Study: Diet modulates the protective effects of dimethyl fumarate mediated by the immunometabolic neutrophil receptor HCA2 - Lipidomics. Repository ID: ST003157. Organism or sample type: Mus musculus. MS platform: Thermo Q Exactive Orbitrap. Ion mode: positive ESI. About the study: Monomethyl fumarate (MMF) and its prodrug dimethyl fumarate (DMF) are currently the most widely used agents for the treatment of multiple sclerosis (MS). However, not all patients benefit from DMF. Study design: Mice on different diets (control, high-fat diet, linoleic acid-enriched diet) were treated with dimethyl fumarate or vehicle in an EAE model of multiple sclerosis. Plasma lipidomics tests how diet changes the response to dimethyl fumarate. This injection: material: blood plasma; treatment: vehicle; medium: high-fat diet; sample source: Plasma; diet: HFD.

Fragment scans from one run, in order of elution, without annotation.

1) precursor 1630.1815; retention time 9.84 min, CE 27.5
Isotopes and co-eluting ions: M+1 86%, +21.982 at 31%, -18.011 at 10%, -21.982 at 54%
125.000 2
146.982 6
184.074 100
184.098 2
191.420 1
198.089 2
200.808 1
244.856 1
423.253 2
635.500 2
649.518 2
650.514 2
673.530 2
674.526 2
796.593 2
834.601 3
1111.313 2
1457.023 2

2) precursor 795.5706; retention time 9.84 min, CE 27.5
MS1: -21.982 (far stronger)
68.056 2
81.070 4
83.086 3
86.097 34
87.100 3
91.948 4
91.954 3
95.086 3
146.982 91
147.986 5
184.074 100
185.078 15
186.079 7
590.523 17
611.499 6
612.507 42
736.503 9
795.564 3

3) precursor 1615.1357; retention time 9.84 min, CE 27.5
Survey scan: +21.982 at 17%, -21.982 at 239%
146.982 38
184.074 100
198.090 8
601.744 7
623.507 21
624.508 10
635.503 28
636.513 14
646.557 15
647.496 7
647.568 7
648.506 13
673.518 10
674.532 7
759.501 8
760.495 7
806.568 7
1546.016 7

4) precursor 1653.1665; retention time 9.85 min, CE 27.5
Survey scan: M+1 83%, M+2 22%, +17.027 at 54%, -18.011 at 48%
146.982 84
184.074 100
412.380 17
430.419 18
505.594 21
563.564 22
617.259 24
623.509 24
635.507 69
636.510 41
646.558 32
673.522 89
674.521 48
759.497 29
797.512 24
818.578 29
1266.481 23
1313.934 24

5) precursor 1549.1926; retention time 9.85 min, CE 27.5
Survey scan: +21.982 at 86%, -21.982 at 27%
125.000 2
146.982 3
184.074 100
238.443 2
239.897 2
248.975 2
276.772 3
318.780 3
320.362 3
495.015 3
796.585 4
813.033 3
945.915 3
1359.884 4

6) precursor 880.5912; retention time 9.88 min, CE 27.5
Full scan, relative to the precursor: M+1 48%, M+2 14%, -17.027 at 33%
91.948 79
91.954 100
224.980 44
225.004 47
873.558 55

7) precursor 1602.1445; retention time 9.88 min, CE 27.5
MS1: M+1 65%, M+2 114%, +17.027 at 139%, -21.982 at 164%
116.125 6
124.625 5
126.750 6
140.391 6
146.982 46
147.680 5
163.662 6
170.559 7
184.074 100
198.091 8
322.660 8
334.465 9
611.503 14
623.503 48
635.505 56
646.555 16
806.577 14
1106.754 11

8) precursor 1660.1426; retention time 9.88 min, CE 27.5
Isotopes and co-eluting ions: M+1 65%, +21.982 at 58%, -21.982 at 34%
114.096 2
121.450 2
125.000 3
127.176 2
146.982 10
184.074 100
185.077 3
268.387 3
433.476 3
567.700 4
594.310 4
646.557 5

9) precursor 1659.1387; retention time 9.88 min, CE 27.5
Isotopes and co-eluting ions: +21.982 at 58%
116.719 3
143.301 3
146.982 9
184.074 100
219.839 4
238.819 4
497.656 4
635.504 5
646.552 7
1414.836 6

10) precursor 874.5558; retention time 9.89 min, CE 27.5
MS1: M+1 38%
69.937 5
86.097 31
91.950 49
146.982 93
437.078 7
469.250 7
592.899 6
623.505 100
747.501 35
806.563 18

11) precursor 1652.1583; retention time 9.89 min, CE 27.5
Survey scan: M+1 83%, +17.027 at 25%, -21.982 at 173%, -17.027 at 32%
146.982 71
184.074 81
198.088 26
211.751 21
227.021 24
261.811 24
264.439 21
292.268 23
292.356 24
507.246 33
623.501 36
635.506 60
646.558 54
673.523 100
731.411 30
1106.229 33

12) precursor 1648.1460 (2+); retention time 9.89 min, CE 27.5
541.065 61
551.542 60
635.508 100
784.584 97
1049.620 75
1096.489 65

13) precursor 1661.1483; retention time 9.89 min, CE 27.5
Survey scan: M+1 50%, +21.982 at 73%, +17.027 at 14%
145.417 4
146.982 14
149.056 4
149.204 4
153.678 3
181.056 5
184.074 100
185.077 12
196.330 5
205.721 5
388.610 7
430.594 6
592.520 7
635.503 10
717.533 9
864.364 7

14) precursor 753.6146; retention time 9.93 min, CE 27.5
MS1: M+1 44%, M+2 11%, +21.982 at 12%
86.097 3
91.951 1
125.000 1
184.074 100

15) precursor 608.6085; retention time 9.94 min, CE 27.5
55.029 1
57.071 4
91.952 3
282.280 11
310.311 12
327.078 1
328.084 1
383.141 6
384.144 9
439.205 16
440.208 37
495.267 26
496.271 100
551.327 2
552.334 16
608.613 7

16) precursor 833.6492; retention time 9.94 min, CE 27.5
81.070 2
86.097 27
87.100 2
91.953 10
95.086 2
125.000 1
146.982 67
147.986 4
184.074 100
185.077 1
188.009 2
256.287 1
339.290 1
542.162 1
628.540 8
649.514 7
650.520 41
774.511 5

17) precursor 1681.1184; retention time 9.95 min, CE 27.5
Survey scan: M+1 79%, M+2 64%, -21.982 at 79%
116.826 18
146.982 47
149.361 16
184.073 27
197.167 20
214.738 22
268.740 24
284.187 19
489.250 25
590.529 30
635.507 100
818.578 40
1139.319 38
1669.892 34

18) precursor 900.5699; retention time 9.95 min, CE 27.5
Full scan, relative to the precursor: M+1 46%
86.097 34
91.950 41
146.982 73
369.007 10
566.444 9
627.379 9
627.533 11
649.518 100
773.508 28
832.576 21

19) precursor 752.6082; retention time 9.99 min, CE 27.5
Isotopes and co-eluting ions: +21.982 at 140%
57.034 1
57.070 2
71.086 1
85.101 1
86.097 4
91.953 3
125.000 1
184.074 100

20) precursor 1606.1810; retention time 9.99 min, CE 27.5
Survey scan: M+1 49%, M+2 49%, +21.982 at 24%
111.459 5
124.999 8
146.982 14
151.285 7
182.891 8
183.020 6
184.074 100
185.077 10
185.833 7
1059.038 12
1528.858 13

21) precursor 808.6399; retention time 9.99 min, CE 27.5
86.097 4
125.000 1
184.074 100
185.077 3

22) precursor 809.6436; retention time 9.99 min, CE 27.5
86.097 4
125.000 1
184.074 100
185.077 13
186.079 1

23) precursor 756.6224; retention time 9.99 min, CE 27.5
86.097 3
91.949 3
107.985 1
146.982 2
159.811 1
184.074 100
185.078 18
186.079 13
187.083 2
195.780 1
230.745 1
401.890 1

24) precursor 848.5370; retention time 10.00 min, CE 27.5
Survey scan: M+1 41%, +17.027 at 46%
86.097 48
91.951 46
146.982 80
162.956 19
184.074 100
275.199 12
456.437 12
575.502 21
591.521 13
597.490 74
721.479 21
780.556 25
845.257 15

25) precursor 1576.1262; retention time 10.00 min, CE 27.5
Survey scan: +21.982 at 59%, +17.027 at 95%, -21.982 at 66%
139.315 4
146.982 10
182.470 5
184.074 100
264.946 5
273.526 5
328.768 7
343.075 5
351.348 6
724.004 7
776.642 8
818.558 7
1280.697 8

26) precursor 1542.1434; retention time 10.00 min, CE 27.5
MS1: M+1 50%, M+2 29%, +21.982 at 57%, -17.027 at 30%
132.787 9
140.961 8
146.982 22
156.143 10
160.051 8
184.074 100
472.956 9
480.578 9
555.259 10
640.635 11
737.511 9
933.039 11
965.525 10
1124.138 10

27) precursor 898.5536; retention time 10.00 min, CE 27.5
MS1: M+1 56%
86.097 40
91.950 48
146.982 57
200.837 15
436.411 16
452.807 17
647.493 100
760.431 18
771.512 20

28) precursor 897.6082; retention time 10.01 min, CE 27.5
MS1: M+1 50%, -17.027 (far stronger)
86.097 41
91.950 94
146.983 28
309.279 24
435.382 19
488.245 23
646.557 100
770.544 53

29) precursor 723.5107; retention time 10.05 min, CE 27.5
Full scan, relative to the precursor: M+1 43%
55.029 6
57.070 2
59.060 1
60.056 3
383.142 2
439.205 17
495.268 100
551.330 80
607.393 36
663.455 7

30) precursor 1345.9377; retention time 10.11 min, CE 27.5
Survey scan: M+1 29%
338.871 14
484.417 16
495.269 62
496.272 81
497.273 43
551.331 62
552.333 100
553.336 78
554.341 17
607.392 30
608.398 90
609.397 59
610.404 28
664.455 36
665.460 50
666.460 15
718.357 12
767.664 14

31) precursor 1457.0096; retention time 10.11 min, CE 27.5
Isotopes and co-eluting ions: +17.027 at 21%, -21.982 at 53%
125.000 7
146.982 87
184.074 100
363.794 7
589.521 39
611.503 99
735.497 62
794.565 36
1174.879 8

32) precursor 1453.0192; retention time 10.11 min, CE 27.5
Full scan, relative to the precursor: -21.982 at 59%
146.982 26
319.749 7
585.526 12
607.506 41
731.501 100
790.571 19

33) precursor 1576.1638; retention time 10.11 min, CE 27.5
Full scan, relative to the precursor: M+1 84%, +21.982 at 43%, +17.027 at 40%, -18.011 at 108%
136.381 3
137.244 2
146.982 15
146.992 2
153.817 2
158.307 3
163.822 2
184.074 100
191.864 3
198.090 3
253.002 3
264.814 4
611.504 8
623.504 4
731.506 8
1081.417 4
1105.787 5
1125.640 5

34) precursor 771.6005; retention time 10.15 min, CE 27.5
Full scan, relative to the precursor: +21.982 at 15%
60.081 1
86.097 5
91.952 2
104.108 1
125.000 1
184.074 100
185.078 23
186.079 16
187.081 2

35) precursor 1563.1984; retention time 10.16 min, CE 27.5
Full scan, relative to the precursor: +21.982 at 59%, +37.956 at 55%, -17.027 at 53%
125.000 3
146.982 6
184.074 100
185.078 5
198.089 4
589.521 1
607.509 4
608.513 1
611.501 5
612.509 1
731.499 5
732.506 4
735.497 3
757.521 2
790.570 2
791.582 2
794.585 3
1142.347 1

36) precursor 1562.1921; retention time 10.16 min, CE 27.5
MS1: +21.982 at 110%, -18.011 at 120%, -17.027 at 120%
125.000 2
146.982 7
184.074 100
185.077 2
198.089 3
561.828 1
589.520 2
607.512 3
611.504 7
633.523 1
731.501 8
735.502 4
757.517 2
768.596 2
790.580 2
794.582 3
924.401 1
1491.712 1

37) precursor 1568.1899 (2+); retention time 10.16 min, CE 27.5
468.971 16
589.525 19
611.503 58
612.510 48
731.508 38
735.497 46
736.501 42
757.521 19
758.552 20
772.595 24
773.584 39
794.584 71
795.604 100
796.593 52
1450.253 16
2007.429 20
2136.787 25
2240.188 26

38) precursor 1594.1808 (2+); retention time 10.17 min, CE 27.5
611.508 64
612.506 31
633.527 35
649.525 39
731.505 100
732.508 45
735.497 51
757.518 56
758.523 33
784.592 87
790.573 48
794.573 35
810.601 68
816.593 52
832.585 49
1909.183 32
2067.985 40
2712.517 34

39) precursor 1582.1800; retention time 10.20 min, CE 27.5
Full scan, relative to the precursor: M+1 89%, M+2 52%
125.000 2
146.982 4
184.074 100
185.077 1
198.090 3
607.511 1
611.503 1
649.523 2
731.507 1
757.522 1
772.595 2
794.572 1
810.609 2
1489.834 1

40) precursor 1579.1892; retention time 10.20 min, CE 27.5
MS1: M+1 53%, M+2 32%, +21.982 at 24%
125.000 3
146.982 5
184.074 100
185.078 5
198.089 2
612.509 1
649.522 1
650.534 1
735.498 1

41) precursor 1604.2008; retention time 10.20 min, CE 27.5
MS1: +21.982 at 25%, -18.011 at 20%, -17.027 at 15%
125.000 3
146.982 7
184.074 100
198.090 2
589.525 1
611.498 5
623.507 1
649.520 9
731.510 2
735.496 4
757.266 1
757.521 1
773.519 3
794.586 3
810.607 2
832.593 2

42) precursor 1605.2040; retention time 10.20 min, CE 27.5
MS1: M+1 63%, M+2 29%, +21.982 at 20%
125.000 3
146.982 7
184.074 100
185.077 5
198.089 2
589.523 1
590.521 1
611.508 4
612.510 2
649.517 7
650.525 3
731.502 2
735.495 2
736.502 1
773.518 2
774.513 1
794.579 4
833.589 2

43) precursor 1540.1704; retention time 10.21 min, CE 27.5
125.000 3
146.982 4
184.074 100
185.078 5
198.089 2
611.497 1
634.528 1
757.507 3
758.525 2
769.591 1
783.773 1
785.662 1

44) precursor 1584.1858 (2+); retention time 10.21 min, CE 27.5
607.510 40
611.507 54
612.510 31
633.521 27
649.524 34
731.503 100
735.502 35
757.519 82
772.588 41
773.600 27
774.599 38
790.577 72
794.583 44
810.610 51
811.609 58
812.607 43
816.594 46
1612.911 28

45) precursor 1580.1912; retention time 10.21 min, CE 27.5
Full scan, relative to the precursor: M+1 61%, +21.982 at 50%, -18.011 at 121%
125.000 2
146.982 5
184.074 100
184.098 1
185.078 9
186.079 2
198.090 1
358.757 1
624.496 2
649.519 3
650.528 2
778.811 2
896.671 2

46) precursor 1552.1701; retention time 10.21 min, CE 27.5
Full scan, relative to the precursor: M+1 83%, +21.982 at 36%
125.000 3
146.982 4
152.814 1
184.074 100
198.088 2
311.724 2
379.618 2
611.506 2
623.505 2
751.539 2
768.263 2
1043.003 2
1234.767 3
1375.033 2
1482.005 2
1525.126 2

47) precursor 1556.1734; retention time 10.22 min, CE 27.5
125.000 2
139.037 1
146.982 7
172.371 1
180.360 1
184.074 100
184.098 2
185.076 2
189.463 1
391.740 2
511.979 2
627.050 2
649.521 13
649.625 2
669.795 2
772.589 3
773.518 4
784.588 3

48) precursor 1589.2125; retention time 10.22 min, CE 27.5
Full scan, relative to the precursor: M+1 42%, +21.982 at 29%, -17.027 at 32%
125.000 3
146.982 10
162.528 2
167.207 2
184.074 100
185.078 7
190.186 2
198.090 4
589.522 3
611.509 6
612.518 4
633.524 5
638.929 3
649.523 6
731.505 3
757.520 9
758.522 8
794.585 5

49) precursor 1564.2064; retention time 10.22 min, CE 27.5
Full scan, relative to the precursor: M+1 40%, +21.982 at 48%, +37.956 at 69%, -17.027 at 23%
119.114 1
125.000 3
126.093 1
128.323 1
139.338 2
146.982 7
184.074 100
185.077 6
194.233 2
198.089 2
536.190 2
611.503 3
612.500 3
731.499 3
1047.281 3
1261.835 3
1311.111 3
1533.968 3

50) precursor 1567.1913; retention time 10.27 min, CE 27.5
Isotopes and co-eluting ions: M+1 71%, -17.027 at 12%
109.008 1
111.836 1
118.480 1
124.999 2
146.982 4
165.298 2
167.853 2
184.074 100
185.077 7
589.513 3
612.511 3
620.033 2
725.796 2
795.597 3
817.744 2

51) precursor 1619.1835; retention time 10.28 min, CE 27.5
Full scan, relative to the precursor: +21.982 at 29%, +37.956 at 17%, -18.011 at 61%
125.000 2
146.982 6
150.749 2
171.926 2
184.074 100
185.077 7
189.036 2
334.935 2
423.308 2
627.541 3
673.521 3
842.725 3
1398.503 3
1443.549 5

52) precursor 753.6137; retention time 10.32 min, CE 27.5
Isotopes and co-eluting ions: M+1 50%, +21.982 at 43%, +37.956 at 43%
86.097 8
91.951 1
125.000 1
146.982 4
184.074 100
570.524 14
694.517 5

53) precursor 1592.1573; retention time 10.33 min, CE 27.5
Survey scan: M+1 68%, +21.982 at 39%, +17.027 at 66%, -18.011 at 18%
125.000 3
146.982 20
154.960 3
184.074 100
196.012 3
198.089 3
301.420 4
373.103 3
388.256 4
537.463 3
573.490 4
673.520 13
674.523 14
675.538 7
697.480 6
698.475 5
798.509 7
1441.725 5

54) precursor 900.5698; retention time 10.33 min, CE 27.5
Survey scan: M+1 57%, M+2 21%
76.084 6
83.005 5
86.097 42
91.952 54
135.146 6
146.982 76
184.074 9
238.021 6
386.291 6
459.987 7
466.899 6
627.538 10
649.519 100
662.560 8
773.508 34
818.961 7
832.573 17

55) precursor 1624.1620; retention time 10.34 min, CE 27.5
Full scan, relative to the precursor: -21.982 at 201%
146.982 53
184.074 65
238.473 11
291.359 11
324.879 12
388.926 15
586.986 16
607.505 23
673.518 100
674.527 20
697.487 18
731.502 33
757.520 20
797.518 40
861.495 18
862.463 16
875.805 16
1389.726 18

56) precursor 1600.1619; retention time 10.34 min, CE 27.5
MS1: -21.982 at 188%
112.856 7
146.982 50
146.993 8
184.074 61
192.713 12
201.542 11
258.780 13
375.399 16
533.375 15
535.557 18
673.521 100
707.503 53
766.583 25
797.504 26
1523.419 18

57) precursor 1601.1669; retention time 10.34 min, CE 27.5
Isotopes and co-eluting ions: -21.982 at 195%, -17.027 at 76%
126.536 12
145.219 15
146.982 75
184.074 100
221.528 19
673.521 94
674.525 63
707.507 34
708.511 34
758.513 30
774.541 29
797.519 25
798.528 33
848.972 24
1004.549 26

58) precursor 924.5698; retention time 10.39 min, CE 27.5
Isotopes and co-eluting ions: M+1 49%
86.097 26
91.950 11
136.826 2
146.982 39
163.836 2
372.749 1
461.481 1
513.244 3
620.476 1
651.541 10
673.519 100
673.618 2
673.637 3
797.512 27
856.580 11

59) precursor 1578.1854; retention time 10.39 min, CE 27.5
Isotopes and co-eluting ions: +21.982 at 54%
125.001 2
135.815 1
144.619 1
146.982 4
163.097 1
184.074 100
185.077 2
198.090 3
202.788 1
217.975 1
234.790 1
256.882 2
573.493 4
744.603 2
925.573 2

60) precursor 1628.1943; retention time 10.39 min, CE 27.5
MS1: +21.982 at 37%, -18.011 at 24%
125.000 2
127.118 2
146.982 13
184.074 100
198.089 4
223.071 2
249.539 2
289.356 3
374.832 3
570.523 3
611.506 10
673.518 25
674.525 5
735.505 4
794.592 5
797.514 8
798.505 4
823.681 4

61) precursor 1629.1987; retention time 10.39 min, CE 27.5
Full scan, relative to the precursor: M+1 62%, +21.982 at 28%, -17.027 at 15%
125.000 3
146.982 14
184.074 100
185.078 6
198.089 5
611.505 4
649.511 3
673.521 24
674.517 14
697.482 4
735.496 5
756.559 4
797.514 9
798.523 4
856.584 4
857.598 3
1091.617 3
1480.914 3

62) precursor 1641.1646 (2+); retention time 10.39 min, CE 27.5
573.491 17
574.495 8
623.508 17
624.509 7
673.520 100
674.519 50
675.533 12
697.476 14
747.496 9
748.505 8
756.554 21
797.515 56
798.518 27
807.572 13
856.583 53
857.590 32
861.890 7
1470.146 7

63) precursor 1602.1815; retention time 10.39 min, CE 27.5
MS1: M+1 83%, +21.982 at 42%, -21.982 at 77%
124.999 5
146.982 11
181.818 3
184.074 100
198.090 4
216.224 4
217.174 4
314.446 4
409.238 4
573.489 5
673.523 16
674.524 11
675.524 6
707.507 6
708.505 7
741.687 6
819.734 5
857.609 5

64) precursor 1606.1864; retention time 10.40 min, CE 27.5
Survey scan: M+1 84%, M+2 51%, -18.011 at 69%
114.557 1
125.000 3
132.658 1
136.179 1
136.439 2
146.982 7
161.207 2
184.074 100
185.077 4
198.088 2
230.426 2
359.087 2
448.736 2
551.507 3
673.522 4
680.685 3
710.420 3

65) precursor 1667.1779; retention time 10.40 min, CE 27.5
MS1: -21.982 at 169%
146.982 67
184.074 64
198.091 10
375.340 11
390.444 13
448.217 10
649.517 64
650.525 29
673.518 100
674.523 69
773.517 26
774.513 14
797.515 33
833.578 14
856.585 32
1341.494 17
1418.980 14
1577.555 14

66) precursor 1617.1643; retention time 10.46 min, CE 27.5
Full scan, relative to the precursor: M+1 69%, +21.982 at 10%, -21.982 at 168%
146.982 93
184.074 34
198.089 16
577.520 23
599.502 40
600.510 25
651.538 10
652.546 9
673.520 100
674.521 52
723.501 26
724.508 15
782.571 32
783.574 20
797.506 29
798.514 24
856.584 25
857.595 18

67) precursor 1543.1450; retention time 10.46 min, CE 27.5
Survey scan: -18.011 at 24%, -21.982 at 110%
146.982 76
184.074 100
185.078 6
198.090 6
344.421 4
573.480 5
577.521 16
578.520 8
599.505 45
600.507 24
697.474 5
723.497 27
724.500 21
756.547 4
782.571 25
783.571 18
1319.771 4
1376.315 4

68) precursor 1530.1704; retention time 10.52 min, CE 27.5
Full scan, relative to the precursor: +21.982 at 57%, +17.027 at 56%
125.000 2
146.982 27
184.074 100
198.090 4
551.508 2
573.486 5
577.523 5
578.524 3
599.503 17
600.502 5
697.479 3
698.477 2
723.495 8
724.497 5
756.551 3
770.603 2
782.572 8
783.574 6

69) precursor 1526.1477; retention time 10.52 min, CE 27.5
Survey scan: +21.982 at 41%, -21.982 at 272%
107.765 5
146.982 31
184.074 100
185.076 6
186.078 8
198.090 9
206.743 5
217.975 6
218.918 6
326.021 6
561.524 8
577.521 12
599.500 20
675.468 6
707.500 13
723.495 13
766.568 8
782.559 9

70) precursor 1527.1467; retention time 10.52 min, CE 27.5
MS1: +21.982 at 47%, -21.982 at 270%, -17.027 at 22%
118.387 7
142.619 7
146.982 38
184.074 100
300.184 8
599.502 12
600.501 11
707.495 18
723.495 9
724.488 10
782.568 11
1509.431 9

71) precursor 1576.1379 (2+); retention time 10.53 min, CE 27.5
257.917 5
577.524 18
599.504 70
600.502 10
723.497 58
724.494 12
757.517 18
782.570 100
783.576 26
937.364 8
975.246 8
1045.774 10
1047.346 9
1184.933 9
1542.135 10
2501.723 9
3094.700 11

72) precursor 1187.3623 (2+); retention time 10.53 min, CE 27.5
207.181 9
256.951 10
428.214 9
573.488 13
577.521 27
599.503 82
600.507 13
625.075 14
649.520 57
673.521 24
723.493 60
724.506 16
773.518 33
782.568 100
783.576 17
832.586 24
856.578 16
1356.071 14

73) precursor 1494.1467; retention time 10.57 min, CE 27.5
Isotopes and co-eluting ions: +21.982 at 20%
125.000 3
184.074 100
198.090 2
734.570 2
760.587 2

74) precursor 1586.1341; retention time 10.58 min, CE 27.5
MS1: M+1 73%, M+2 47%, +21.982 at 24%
125.000 3
146.982 4
184.074 100
185.077 2
245.849 1
393.532 1
577.524 2
599.505 4
600.507 3
612.722 2
723.498 3
740.358 2
782.577 3
783.578 3
1085.352 2
